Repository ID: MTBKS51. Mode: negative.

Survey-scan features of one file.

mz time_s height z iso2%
134.990 353 1.1e1 - -
162.981 353 1.0e1 - -
218.869 353 9.8e0 - -
691.256 354 7.1e0 - -
183.020 354 1.2e1 - -
891.360 355 6.5e0 - -
661.249 355 1.8e1 - -
757.255 355 1.3e1 - -
559.293 356 7.0e0 - -
383.110 356 5.1e0 - -
779.123 356 3.0e0 - -
520.318 357 1.6e1 - -
521.330 357 3.0e1 - -
125.875 357 1.6e1 - -
114.932 357 9.1e0 - -
509.037 357 7.1e0 - -
959.280 358 2.9e1 - -
572.262 358 8.1e0 - -
497.095 358 8.4e0 - -
787.250 359 1.5e1 - -
556.066 359 4.5e1 - -
430.111 359 1.7e1 - -
1004.148 359 4.1e0 - -
993.164 360 1.3e1 - -
1006.127 360 3.2e1 - -
152.894 360 2.3e1 - -
474.095 360 1.9e1 - -
226.877 360 1.7e1 - -
118.997 360 5.1e0 - -
519.312 361 2.9e1 - -
518.071 361 2.5e1 - -
970.210 361 2.3e1 - -
593.034 361 1.7e1 - -
722.958 361 1.4e1 - -
533.013 361 1.1e1 - -
702.971 361 8.1e0 - -
578.035 361 3.2e1 1 -
586.042 361 2.2e1 - -
336.042 361 1.3e1 - -
720.934 362 1.1e1 - -
567.020 362 9.1e0 - -
162.976 362 8.1e0 - -
809.333 362 4.1e0 - -
341.101 362 3.3e1 - -
371.117 362 3.2e1 - -
342.098 362 8.1e0 - -
341.107 363 3.2e1 - -
707.242 363 9.1e0 - -
430.120 363 3.1e1 - -
476.886 363 1.0e1 - -
367.099 364 1.6e1 - -
145.933 364 9.1e0 - -
174.884 364 6.7e0 - -
118.991 364 8.1e0 - -
691.101 365 2.0e1 - -
173.874 366 1.3e1 - -
101.025 366 5.9e0 - -
145.931 367 1.3e1 - -
181.128 367 1.2e1 - -
821.327 367 4.1e0 - -
225.115 368 2.6e1 - -
183.018 368 1.4e1 - -
114.936 368 1.3e1 - -
117.928 368 1.9e1 - -
102.950 369 2.8e1 - -
174.873 369 1.4e1 - -
112.981 369 5.1e0 - -
562.351 369 5.1e0 - -
223.061 370 1.9e1 - -
146.936 370 1.6e1 - -
789.240 370 1.5e1 - -
103.918 370 1.2e1 - -
181.124 370 1.2e1 - -
352.857 370 8.6e0 - -
134.887 370 5.1e0 - -
690.094 370 2.2e1 - -
125.878 370 1.4e1 - -
521.334 371 2.3e1 - -
601.323 371 4.1e0 - -
477.100 371 1.3e1 - -
533.284 371 6.1e0 - -
682.052 371 4.7e0 - -
215.869 373 6.4e0 - -
134.988 373 1.2e1 - -
563.333 373 1.0e1 - -
736.092 375 1.0e1 - -
135.899 375 7.5e0 - -
674.193 375 3.0e0 - -
341.101 375 7.1e0 - -
263.872 375 5.1e0 - -
730.063 376 7.1e0 - -
690.096 376 1.9e1 - -
112.985 376 5.1e0 - -
115.921 377 2.7e1 - -
693.101 377 1.1e1 - -
561.327 377 1.6e1 - -
178.981 377 1.5e1 - -
596.135 377 6.8e0 - -
492.100 378 2.7e1 - -
117.928 378 1.4e1 - -
